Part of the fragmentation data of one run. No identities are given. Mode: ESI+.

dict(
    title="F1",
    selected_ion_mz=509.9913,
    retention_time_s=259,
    mz=[133.082, 246.146, 265.167, 336.874, 351.859, 440.757, 449.830, 470.872, 489.855, 491.288, 500.513, 507.300, 507.496, 507.999],
    i=[27, 19, 20, 26, 19, 22, 29, 21, 25, 22, 30, 34, 100, 35]
)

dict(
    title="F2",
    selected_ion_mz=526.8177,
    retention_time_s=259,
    mz=[103.076, 133.087, 133.972, 177.122, 204.088, 224.132, 235.153, 253.155, 349.185, 383.802, 387.135, 489.250, 507.495, 512.508],
    i=[58, 100, 37, 37, 38, 47, 40, 40, 32, 39, 36, 37, 37, 37]
)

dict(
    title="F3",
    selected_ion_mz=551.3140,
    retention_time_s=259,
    mz=[103.075, 123.081, 133.081, 173.096, 194.088, 333.199, 379.880, 486.291, 494.304, 512.173, 526.991, 548.829, 549.329, 551.321],
    i=[18, 9, 8, 10, 9, 9, 12, 8, 9, 8, 17, 14, 15, 100]
)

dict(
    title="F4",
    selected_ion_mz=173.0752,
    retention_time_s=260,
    mz=[126.053, 130.039, 149.940],
    i=[40, 100, 86]
)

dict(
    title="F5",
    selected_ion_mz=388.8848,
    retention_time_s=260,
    mz=[108.083, 224.889, 251.912, 262.163, 268.214, 308.912, 308.977, 330.230, 332.858, 333.869, 352.869, 370.869, 386.279, 388.886],
    i=[54, 49, 73, 62, 49, 52, 52, 52, 49, 53, 51, 65, 62, 100]
)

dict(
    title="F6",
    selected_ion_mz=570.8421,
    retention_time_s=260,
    mz=[89.055, 103.080, 117.094, 133.085, 189.049, 206.129, 253.072, 268.145, 366.223, 376.191, 396.239, 486.484, 495.813, 503.020],
    i=[69, 56, 67, 100, 62, 57, 67, 67, 53, 52, 58, 93, 62, 62]
)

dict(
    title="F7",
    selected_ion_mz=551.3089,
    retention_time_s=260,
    mz=[89.058, 117.092, 133.085, 161.115, 177.117, 429.877, 487.716, 493.475, 495.907, 506.943, 519.807, 548.295, 549.016, 551.315],
    i=[27, 22, 46, 20, 31, 19, 21, 28, 23, 20, 21, 24, 23, 100]
)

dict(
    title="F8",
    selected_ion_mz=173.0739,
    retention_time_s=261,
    mz=[116.001, 124.977, 148.047, 155.103],
    i=[86, 96, 100, 75]
)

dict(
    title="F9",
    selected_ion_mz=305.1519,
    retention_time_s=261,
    mz=[113.059, 123.116, 137.070, 171.136, 237.109, 239.879, 249.139, 259.078, 274.127, 285.273, 296.844, 303.199],
    i=[46, 81, 12, 51, 31, 69, 24, 49, 64, 47, 59, 100]
)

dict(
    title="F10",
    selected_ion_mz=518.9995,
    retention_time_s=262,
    mz=[87.081, 89.056, 103.074, 177.110, 189.117, 320.179, 379.839, 388.862, 462.494, 481.500, 498.489, 499.004, 507.496, 508.003],
    i=[39, 37, 44, 53, 39, 38, 39, 52, 33, 32, 50, 32, 100, 90]
)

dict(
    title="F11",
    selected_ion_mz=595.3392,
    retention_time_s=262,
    mz=[117.093, 147.099, 221.141, 232.129, 257.170, 262.120, 283.124, 352.876, 370.424, 592.341, 592.837, 593.375, 593.832, 595.346],
    i=[20, 37, 11, 13, 12, 12, 13, 17, 12, 12, 17, 26, 15, 100]
)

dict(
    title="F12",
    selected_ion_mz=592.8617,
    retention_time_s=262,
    mz=[117.090, 147.096, 158.088, 195.119, 215.135, 221.062, 290.185, 314.845, 319.380, 374.937, 376.081, 381.357, 429.853, 592.856],
    i=[49, 53, 54, 46, 56, 43, 47, 46, 43, 49, 45, 57, 42, 100]
)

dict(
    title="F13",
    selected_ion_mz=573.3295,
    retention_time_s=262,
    mz=[89.059, 103.069, 103.090, 117.093, 147.097, 177.112, 200.927, 420.825, 514.391, 515.393, 526.152, 529.174, 564.015, 571.357],
    i=[49, 59, 34, 54, 70, 60, 34, 48, 36, 100, 37, 36, 47, 38]
)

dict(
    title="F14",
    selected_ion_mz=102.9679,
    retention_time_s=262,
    mz=[84.961, 88.528],
    i=[100, 30]
)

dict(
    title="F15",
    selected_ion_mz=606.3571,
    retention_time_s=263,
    mz=[89.054, 103.074, 117.089, 133.081, 147.105, 161.124, 184.898, 393.322, 419.829, 426.160, 468.127, 536.338, 567.331, 603.832],
    i=[34, 100, 60, 57, 67, 42, 41, 35, 38, 35, 35, 35, 34, 46]
)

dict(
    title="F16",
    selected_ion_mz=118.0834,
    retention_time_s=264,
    mz=[100.068, 100.995, 118.085],
    i=[11, 11, 100]
)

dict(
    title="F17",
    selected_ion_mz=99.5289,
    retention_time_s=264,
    mz=[79.018, 82.989, 88.020],
    i=[100, 24, 6]
)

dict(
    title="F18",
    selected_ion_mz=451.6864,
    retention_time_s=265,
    mz=[186.988, 195.003, 214.985, 251.009, 349.007, 407.332, 409.022, 431.182, 431.682, 440.186, 440.688, 441.186, 442.689, 449.250],
    i=[7, 6, 11, 9, 9, 6, 8, 36, 9, 100, 42, 13, 9, 10]
)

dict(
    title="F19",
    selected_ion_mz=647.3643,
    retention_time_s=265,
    mz=[103.076, 147.100, 157.085, 164.150, 177.108, 297.188, 418.837, 435.321, 453.334, 454.335, 455.344, 621.336, 636.324, 644.031],
    i=[17, 22, 12, 14, 14, 14, 12, 16, 100, 72, 22, 16, 13, 16]
)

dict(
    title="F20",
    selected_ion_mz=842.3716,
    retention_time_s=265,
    mz=[199.018, 344.250, 375.044, 435.329, 453.336, 454.335, 471.355, 472.349, 511.335, 647.377, 666.345, 669.366, 754.361, 823.404],
    i=[18, 9, 24, 10, 100, 38, 30, 19, 24, 11, 10, 31, 9, 14]
)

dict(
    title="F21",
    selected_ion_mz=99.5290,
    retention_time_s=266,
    mz=[79.019, 80.992, 88.022, 97.027],
    i=[100, 73, 68, 36]
)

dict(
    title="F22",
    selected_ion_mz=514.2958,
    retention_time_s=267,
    mz=[103.074, 130.156, 147.099, 213.138, 232.062, 245.868, 336.897, 401.280, 409.835, 453.476, 495.264, 511.833, 512.304, 514.299],
    i=[9, 6, 8, 8, 8, 6, 8, 8, 8, 6, 6, 9, 6, 100]
)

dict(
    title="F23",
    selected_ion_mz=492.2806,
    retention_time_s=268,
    mz=[89.058, 103.075, 103.090, 125.063, 133.083, 147.101, 161.117, 191.123, 224.134, 302.873, 312.210, 405.199, 464.265, 492.284],
    i=[14, 33, 13, 13, 22, 19, 14, 16, 17, 18, 15, 13, 13, 100]
)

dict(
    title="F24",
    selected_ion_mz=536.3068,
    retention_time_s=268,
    mz=[103.075, 133.084, 177.109, 199.092, 233.141, 297.190, 327.179, 360.362, 393.202, 397.780, 435.223, 470.226, 486.510, 533.841],
    i=[48, 33, 42, 39, 26, 25, 27, 27, 39, 28, 100, 34, 27, 43]
)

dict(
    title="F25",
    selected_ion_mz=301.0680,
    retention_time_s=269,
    mz=[120.084, 175.017, 177.111, 195.103, 199.064, 234.109, 242.901, 251.913, 273.227, 283.188, 285.180],
    i=[82, 78, 68, 100, 60, 69, 76, 69, 79, 84, 30]
)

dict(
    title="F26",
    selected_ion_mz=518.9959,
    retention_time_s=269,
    mz=[89.059, 103.074, 147.101, 177.113, 214.105, 299.921, 304.135, 346.864, 390.893, 408.210, 498.410, 507.499, 508.004, 516.500],
    i=[23, 38, 32, 42, 29, 24, 27, 24, 22, 27, 21, 100, 27, 28]
)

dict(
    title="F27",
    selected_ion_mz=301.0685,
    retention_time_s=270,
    mz=[133.082, 148.104, 201.121, 238.211, 246.887, 261.921, 283.168, 284.898, 285.189],
    i=[54, 31, 32, 100, 38, 70, 68, 35, 38]
)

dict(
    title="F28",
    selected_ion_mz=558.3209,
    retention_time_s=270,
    mz=[89.059, 103.076, 133.084, 147.102, 177.110, 222.154, 233.067, 321.920, 330.680, 394.881, 492.820, 526.820, 544.295, 555.855],
    i=[28, 100, 42, 31, 50, 32, 27, 33, 29, 39, 37, 40, 33, 61]
)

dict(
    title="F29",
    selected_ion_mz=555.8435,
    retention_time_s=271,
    mz=[103.075, 104.078, 117.094, 133.086, 147.101, 217.141, 219.161, 221.152, 386.425, 400.653, 469.239, 475.872, 484.138, 555.849],
    i=[100, 37, 48, 64, 51, 38, 37, 34, 36, 42, 37, 40, 35, 88]
)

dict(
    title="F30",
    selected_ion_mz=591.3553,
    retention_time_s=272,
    mz=[87.083, 89.057, 103.077, 104.076, 147.103, 151.086, 161.115, 205.133, 288.194, 395.241, 486.811, 538.286, 556.797, 558.396],
    i=[23, 35, 100, 22, 26, 24, 38, 22, 19, 34, 24, 19, 20, 21]
)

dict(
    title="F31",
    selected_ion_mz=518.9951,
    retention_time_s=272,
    mz=[95.010, 177.148, 218.967, 386.473, 395.482, 396.842, 404.485, 409.030, 498.492, 498.653, 499.010, 507.499, 510.477, 519.002],
    i=[21, 23, 22, 24, 22, 23, 22, 24, 88, 21, 27, 100, 23, 31]
)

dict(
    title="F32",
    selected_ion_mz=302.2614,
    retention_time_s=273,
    mz=[97.095, 124.039, 148.985, 157.044, 236.229, 237.239, 259.081, 266.246, 267.256, 284.173, 284.257, 285.265, 300.164, 302.265],
    i=[6, 7, 6, 7, 8, 7, 6, 100, 12, 7, 24, 7, 7, 19]
)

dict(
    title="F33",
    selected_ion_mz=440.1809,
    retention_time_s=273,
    mz=[177.104, 187.145, 196.991, 233.000, 289.186, 293.019, 305.019, 342.096, 345.979, 346.829, 361.966, 413.265, 431.184, 431.688],
    i=[43, 42, 61, 48, 42, 42, 39, 46, 55, 46, 52, 44, 100, 59]
)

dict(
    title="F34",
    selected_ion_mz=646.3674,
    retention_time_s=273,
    mz=[103.074, 131.100, 133.078, 147.100, 161.118, 177.103, 235.149, 397.239, 414.798, 453.338, 499.270, 642.957, 643.916, 644.401],
    i=[65, 39, 47, 39, 39, 57, 52, 42, 49, 61, 42, 37, 100, 74]
)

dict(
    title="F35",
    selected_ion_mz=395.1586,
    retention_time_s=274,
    mz=[143.106, 173.154, 182.114, 205.970, 232.934, 233.104, 261.052, 273.893, 289.912, 310.901, 351.265, 358.399, 374.866, 393.227],
    i=[65, 75, 93, 88, 31, 100, 57, 66, 44, 50, 37, 81, 64, 67]
)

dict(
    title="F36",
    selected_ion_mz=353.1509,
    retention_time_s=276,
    mz=[133.084, 144.955, 153.027, 209.024, 213.219, 219.064, 247.075, 253.136, 285.865, 307.083, 308.899, 320.691, 351.216, 353.155],
    i=[8, 6, 5, 6, 7, 6, 5, 5, 5, 6, 5, 10, 8, 100]
)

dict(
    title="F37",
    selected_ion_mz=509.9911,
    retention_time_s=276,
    mz=[103.084, 117.086, 147.103, 177.114, 192.133, 206.131, 221.141, 308.897, 404.475, 451.490, 475.269, 476.277, 498.494, 507.493],
    i=[23, 23, 33, 33, 46, 21, 32, 23, 24, 37, 26, 26, 64, 100]
)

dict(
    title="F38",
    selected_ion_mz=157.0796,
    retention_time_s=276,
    mz=[115.963, 157.081],
    i=[12, 100]
)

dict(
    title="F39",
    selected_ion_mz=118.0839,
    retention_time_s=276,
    mz=[99.004, 99.945, 102.968, 118.085],
    i=[16, 13, 8, 100]
)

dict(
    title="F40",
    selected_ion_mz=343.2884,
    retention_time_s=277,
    mz=[183.171, 240.231, 241.235, 343.293],
    i=[2, 100, 14, 23]
)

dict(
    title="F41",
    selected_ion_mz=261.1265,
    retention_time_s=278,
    mz=[102.057, 173.050, 175.936, 183.177, 191.058, 207.213, 214.954, 232.953, 245.075, 261.130],
    i=[8, 7, 9, 7, 6, 11, 9, 6, 6, 100]
)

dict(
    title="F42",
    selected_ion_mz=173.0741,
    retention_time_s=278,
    mz=[124.973, 173.077],
    i=[20, 100]
)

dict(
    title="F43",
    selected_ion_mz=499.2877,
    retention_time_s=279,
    mz=[95.014, 103.076, 147.101, 168.105, 177.111, 191.124, 199.090, 243.136, 245.073, 251.127, 253.163, 411.892, 438.837, 496.786],
    i=[52, 61, 97, 44, 47, 43, 79, 45, 100, 45, 76, 45, 47, 83]
)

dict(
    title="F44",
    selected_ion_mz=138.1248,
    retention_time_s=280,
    mz=[84.960, 96.083, 97.990, 102.969, 110.094, 120.979, 121.061, 122.020, 124.050, 126.042, 138.128],
    i=[45, 7, 6, 15, 22, 22, 19, 12, 9, 10, 100]
)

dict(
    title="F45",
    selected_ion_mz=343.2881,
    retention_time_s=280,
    mz=[99.059, 117.094, 163.069, 175.022, 190.057, 200.946, 240.232, 242.234, 245.150, 257.999, 260.908, 285.179, 289.120, 341.258],
    i=[12, 12, 10, 13, 12, 16, 100, 12, 12, 13, 13, 12, 11, 17]
)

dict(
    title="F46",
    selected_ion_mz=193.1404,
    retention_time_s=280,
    mz=[79.057, 82.064, 83.017, 83.072, 83.104, 84.078, 97.101, 100.080, 101.083, 111.110, 121.105, 149.024, 174.950, 176.976],
    i=[10, 20, 11, 100, 7, 6, 8, 8, 8, 6, 6, 8, 12, 8]
)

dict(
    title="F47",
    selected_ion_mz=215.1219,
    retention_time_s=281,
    mz=[105.055, 106.056, 123.064, 124.067, 169.944, 185.078, 198.995, 215.125],
    i=[100, 12, 34, 17, 12, 14, 9, 17]
)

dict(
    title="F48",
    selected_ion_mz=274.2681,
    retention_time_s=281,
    mz=[105.055, 163.058, 191.941, 213.113, 221.884, 230.935, 256.258, 257.243, 266.950, 271.939],
    i=[56, 49, 100, 42, 49, 67, 38, 63, 47, 51]
)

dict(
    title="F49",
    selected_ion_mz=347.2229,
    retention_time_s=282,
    mz=[123.121, 157.076, 193.057, 217.896, 221.048, 233.969, 276.940, 290.899, 308.360, 309.110, 323.041, 330.234, 333.924, 337.170],
    i=[64, 52, 52, 76, 60, 69, 71, 67, 72, 73, 100, 70, 70, 61]
)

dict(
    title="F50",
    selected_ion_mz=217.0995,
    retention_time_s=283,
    mz=[128.951, 176.086, 208.931, 217.103],
    i=[5, 8, 8, 100]
)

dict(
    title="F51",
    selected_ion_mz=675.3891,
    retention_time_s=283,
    mz=[103.076, 117.095, 133.086, 147.101, 161.117, 181.189, 321.185, 546.929, 648.740, 672.393, 672.921, 673.428, 673.518, 675.397],
    i=[11, 12, 11, 13, 6, 6, 6, 6, 6, 8, 14, 17, 6, 100]
)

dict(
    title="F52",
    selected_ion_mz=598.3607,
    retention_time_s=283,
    mz=[101.072, 103.073, 117.093, 133.085, 135.008, 147.103, 175.130, 190.063, 231.137, 249.172, 524.287, 575.867, 579.329, 596.352],
    i=[51, 94, 57, 77, 50, 58, 64, 50, 100, 50, 44, 50, 50, 46]
)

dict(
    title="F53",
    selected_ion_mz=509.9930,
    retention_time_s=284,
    mz=[89.059, 95.086, 103.078, 117.089, 133.085, 147.102, 184.117, 281.892, 320.162, 352.802, 498.489, 504.293, 507.502, 507.944],
    i=[60, 48, 83, 75, 64, 71, 61, 49, 48, 64, 81, 51, 100, 48]
)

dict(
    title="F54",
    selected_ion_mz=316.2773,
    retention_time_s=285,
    mz=[112.076, 124.120, 184.945, 197.185, 214.050, 233.081, 250.283, 260.244, 263.233, 278.259, 280.265, 281.259, 298.278, 299.912],
    i=[22, 30, 25, 26, 36, 20, 26, 16, 26, 33, 100, 57, 39, 20]
)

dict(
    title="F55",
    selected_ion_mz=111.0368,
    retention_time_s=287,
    mz=[79.018, 87.003, 88.023, 90.903, 96.007, 97.027, 99.010, 100.026, 109.036],
    i=[28, 24, 100, 9, 20, 27, 17, 20, 45]
)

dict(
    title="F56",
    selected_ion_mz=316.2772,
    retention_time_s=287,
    mz=[123.113, 150.061, 179.041, 197.190, 230.875, 240.232, 245.869, 254.997, 260.239, 262.247, 280.233, 280.264, 298.170, 314.235],
    i=[15, 12, 14, 12, 19, 13, 28, 12, 18, 11, 13, 100, 11, 10]
)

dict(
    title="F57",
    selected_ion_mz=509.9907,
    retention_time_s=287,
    mz=[133.086, 247.931, 278.843, 295.329, 394.857, 395.473, 407.249, 451.485, 462.262, 481.830, 498.491, 507.496, 508.021, 508.287],
    i=[16, 23, 21, 17, 18, 26, 17, 18, 18, 17, 33, 100, 56, 20]
)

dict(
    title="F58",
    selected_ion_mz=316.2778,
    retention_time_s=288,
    mz=[93.066, 97.103, 197.190, 235.239, 250.250, 251.255, 262.251, 263.232, 278.249, 280.263, 281.264, 282.264, 298.273, 299.277],
    i=[2, 2, 11, 2, 14, 3, 7, 3, 8, 100, 22, 2, 20, 3]
)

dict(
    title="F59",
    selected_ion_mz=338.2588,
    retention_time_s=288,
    mz=[152.100, 173.993, 202.107, 232.899, 234.080, 234.926, 244.002, 248.942, 260.092, 263.047, 306.913, 320.953, 327.386, 335.229],
    i=[100, 97, 71, 55, 60, 73, 67, 57, 48, 47, 34, 62, 73, 36]
)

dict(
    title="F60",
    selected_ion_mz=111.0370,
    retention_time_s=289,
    mz=[90.879, 90.930, 91.086, 97.056, 100.033],
    i=[16, 20, 29, 100, 76]
)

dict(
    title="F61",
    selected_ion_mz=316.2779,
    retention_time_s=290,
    mz=[121.124, 197.189, 214.215, 250.249, 260.248, 262.248, 263.244, 278.242, 280.262, 281.268, 298.274, 299.278, 300.279, 316.281],
    i=[3, 6, 3, 12, 4, 4, 3, 5, 100, 13, 22, 4, 3, 26]
)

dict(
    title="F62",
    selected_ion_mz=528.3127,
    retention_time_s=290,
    mz=[103.075, 117.092, 147.103, 166.121, 391.233, 421.239, 446.221, 519.019, 525.317, 525.366, 525.819, 526.303, 526.361, 528.319],
    i=[26, 14, 23, 12, 15, 12, 12, 13, 19, 13, 17, 20, 14, 100]
)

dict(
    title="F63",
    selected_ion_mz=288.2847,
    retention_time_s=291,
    mz=[169.024, 178.022, 195.906, 212.037, 226.082, 241.882, 251.904, 258.938, 276.875, 284.964, 288.284],
    i=[2, 9, 10, 6, 9, 12, 2, 8, 3, 12, 100]
)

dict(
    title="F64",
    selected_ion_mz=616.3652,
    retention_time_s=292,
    mz=[103.076, 117.089, 118.094, 133.087, 145.117, 147.101, 161.117, 177.115, 205.147, 613.367, 613.887, 614.334, 614.394, 616.369],
    i=[19, 5, 5, 13, 4, 14, 6, 4, 5, 6, 16, 4, 11, 100]
)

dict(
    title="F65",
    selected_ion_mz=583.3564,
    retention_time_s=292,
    mz=[103.072, 117.090, 133.085, 136.009, 147.101, 161.114, 163.120, 177.106, 205.140, 240.146, 254.245, 279.176, 550.334, 579.320],
    i=[60, 65, 100, 31, 60, 72, 31, 34, 33, 33, 29, 33, 44, 32]
)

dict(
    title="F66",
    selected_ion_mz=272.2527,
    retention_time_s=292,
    mz=[135.112, 159.092, 208.921, 215.893, 216.105, 237.235, 239.091, 243.943, 250.940, 254.219, 254.245, 255.226, 256.140, 261.933],
    i=[17, 17, 18, 31, 19, 18, 26, 23, 20, 18, 100, 23, 23, 21]
)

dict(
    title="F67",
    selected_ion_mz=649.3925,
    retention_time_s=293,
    mz=[89.060, 103.073, 105.081, 117.089, 133.085, 147.102, 161.115, 177.112, 191.127, 239.148, 267.172, 368.881, 430.267, 509.947],
    i=[52, 100, 30, 68, 39, 79, 52, 59, 56, 62, 30, 46, 30, 29]
)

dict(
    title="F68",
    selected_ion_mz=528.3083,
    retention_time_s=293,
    mz=[103.073, 117.095, 131.089, 133.081, 156.071, 175.134, 187.110, 340.395, 408.858, 462.468, 495.569, 498.487, 507.510, 528.315],
    i=[11, 20, 12, 16, 11, 10, 10, 11, 11, 11, 12, 11, 12, 100]
)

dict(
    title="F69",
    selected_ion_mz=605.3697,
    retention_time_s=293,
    mz=[103.075, 117.091, 133.084, 135.101, 147.102, 148.099, 161.112, 177.111, 209.121, 297.178, 332.670, 413.259, 438.932, 603.842],
    i=[100, 61, 39, 18, 30, 21, 20, 36, 17, 26, 23, 17, 17, 20]
)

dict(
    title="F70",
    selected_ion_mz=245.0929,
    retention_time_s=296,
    mz=[224.119],
    i=[100]
)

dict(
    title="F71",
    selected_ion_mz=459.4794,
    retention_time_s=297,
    mz=[165.091, 230.246, 231.244, 285.177, 293.875, 312.836, 369.392, 385.234, 392.363, 392.822, 406.362, 419.868, 420.423, 459.485],
    i=[2, 100, 17, 4, 3, 3, 3, 2, 2, 2, 2, 2, 2, 31]
)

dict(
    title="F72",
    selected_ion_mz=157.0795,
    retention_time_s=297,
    mz=[84.962, 120.980, 137.972, 142.984, 157.082],
    i=[17, 13, 23, 15, 100]
)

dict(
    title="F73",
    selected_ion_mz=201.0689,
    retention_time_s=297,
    mz=[153.090, 176.978, 178.996, 182.104, 183.011],
    i=[64, 26, 35, 100, 40]
)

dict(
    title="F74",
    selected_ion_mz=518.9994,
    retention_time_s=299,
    mz=[89.066, 180.105, 189.997, 208.099, 331.981, 388.299, 436.838, 458.782, 460.786, 463.323, 475.280, 477.428, 498.484, 507.500],
    i=[15, 20, 16, 14, 15, 16, 16, 23, 16, 16, 14, 23, 46, 100]
)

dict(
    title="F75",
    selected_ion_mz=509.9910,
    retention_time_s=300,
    mz=[168.970, 256.879, 321.974, 338.814, 351.716, 354.956, 358.823, 374.966, 377.881, 453.337, 471.313, 478.069, 498.655, 507.496],
    i=[49, 42, 61, 47, 53, 42, 51, 45, 45, 41, 51, 45, 63, 100]
)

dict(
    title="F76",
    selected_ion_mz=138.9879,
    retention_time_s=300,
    mz=[84.962, 85.102, 97.990, 102.970, 103.044, 117.036, 120.981, 138.991],
    i=[38, 18, 27, 69, 7, 52, 70, 100]
)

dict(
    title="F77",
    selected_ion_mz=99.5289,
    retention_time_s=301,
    mz=[88.021, 96.010],
    i=[100, 32]
)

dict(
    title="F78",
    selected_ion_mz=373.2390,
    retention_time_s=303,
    mz=[239.124, 264.823, 290.955, 295.198, 312.212, 313.211, 313.859, 314.215, 329.024, 331.806, 334.379, 357.347, 371.222, 373.243],
    i=[13, 6, 11, 5, 14, 100, 9, 32, 12, 7, 13, 7, 15, 35]
)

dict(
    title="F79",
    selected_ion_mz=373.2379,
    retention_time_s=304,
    mz=[163.106, 231.122, 259.170, 275.843, 313.212, 314.218, 316.835, 341.970, 352.107, 353.980, 354.887, 354.916, 355.318, 373.241],
    i=[8, 9, 9, 8, 100, 14, 10, 10, 9, 10, 9, 14, 8, 34]
)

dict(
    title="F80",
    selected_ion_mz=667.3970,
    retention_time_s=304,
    mz=[117.101, 133.089, 147.119, 161.119, 177.105, 231.136, 326.724, 449.792, 491.291, 508.978, 530.252, 664.930, 665.419, 667.406],
    i=[12, 11, 10, 9, 9, 10, 11, 14, 9, 9, 9, 23, 27, 100]
)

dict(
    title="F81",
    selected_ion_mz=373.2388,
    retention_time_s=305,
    mz=[130.015, 173.013, 173.114, 174.139, 237.920, 248.940, 313.212, 314.193, 314.213, 346.824, 353.888, 356.844, 371.180, 373.243],
    i=[8, 9, 8, 9, 9, 9, 100, 9, 10, 9, 8, 12, 9, 22]
)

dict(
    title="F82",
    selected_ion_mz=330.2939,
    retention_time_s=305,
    mz=[213.921, 228.234, 240.151, 251.195, 258.878, 260.923, 264.265, 274.252, 291.110, 293.968, 294.279, 312.293, 328.365, 330.292],
    i=[16, 14, 20, 19, 16, 25, 41, 20, 32, 19, 100, 39, 20, 37]
)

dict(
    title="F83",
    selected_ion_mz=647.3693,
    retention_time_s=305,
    mz=[87.082, 101.057, 133.086, 147.101, 161.115, 213.160, 279.131, 285.187, 371.263, 453.336, 454.344, 471.336, 644.056, 645.399],
    i=[5, 6, 7, 9, 5, 8, 5, 6, 6, 100, 27, 9, 9, 22]
)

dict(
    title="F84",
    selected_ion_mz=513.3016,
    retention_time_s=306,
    mz=[104.078, 133.087, 147.099, 147.125, 226.905, 251.239, 302.000, 326.802, 362.928, 380.082, 412.260, 455.816, 510.303, 513.309],
    i=[16, 13, 15, 13, 14, 19, 12, 17, 11, 12, 12, 16, 12, 100]
)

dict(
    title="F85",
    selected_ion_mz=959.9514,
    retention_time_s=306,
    mz=[222.079, 455.329, 555.938, 589.224, 644.666, 655.266, 716.261, 717.486, 812.970, 874.626, 897.727, 914.477, 951.004, 957.984],
    i=[82, 84, 67, 84, 94, 93, 69, 90, 76, 95, 75, 73, 78, 100]
)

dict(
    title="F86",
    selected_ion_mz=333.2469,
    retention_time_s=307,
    mz=[96.090, 110.093, 149.130, 153.100, 163.116, 170.010, 180.079, 182.934, 229.188, 255.210, 273.220, 274.221, 302.925, 331.220],
    i=[50, 98, 59, 51, 55, 72, 55, 72, 51, 89, 100, 49, 73, 51]
)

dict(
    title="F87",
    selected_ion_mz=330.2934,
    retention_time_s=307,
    mz=[117.069, 173.131, 245.871, 249.257, 250.131, 255.212, 264.319, 286.356, 290.909, 292.257, 295.134, 298.258, 300.898, 311.030],
    i=[76, 67, 64, 79, 70, 100, 54, 57, 64, 54, 58, 61, 60, 51]
)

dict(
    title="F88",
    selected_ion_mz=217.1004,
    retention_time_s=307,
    mz=[157.082, 176.105, 193.983, 196.904],
    i=[86, 18, 90, 100]
)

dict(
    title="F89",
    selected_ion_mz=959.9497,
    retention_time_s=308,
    mz=[351.180, 380.131, 471.197, 520.290, 553.340, 592.149, 625.301, 656.031, 697.190, 788.192, 790.937, 858.933, 870.623, 950.498],
    i=[75, 57, 58, 100, 66, 86, 82, 57, 62, 61, 66, 43, 43, 52]
)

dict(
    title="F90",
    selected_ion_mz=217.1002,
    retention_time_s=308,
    mz=[84.961, 179.058, 180.948, 217.103],
    i=[17, 8, 9, 100]
)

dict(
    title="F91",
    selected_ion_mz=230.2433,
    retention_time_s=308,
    mz=[117.997, 228.262, 230.246],
    i=[15, 7, 100]
)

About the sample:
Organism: Homo sapiens
Mass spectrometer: maXis
Material: facial skin swab
Clinical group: healthy
Extract: ethanol-water 1:1
Method: C18 reverse phase, ESI positive, maXis
Study: Shiseido skin samples
Tags: skin, beauty products
MassIVE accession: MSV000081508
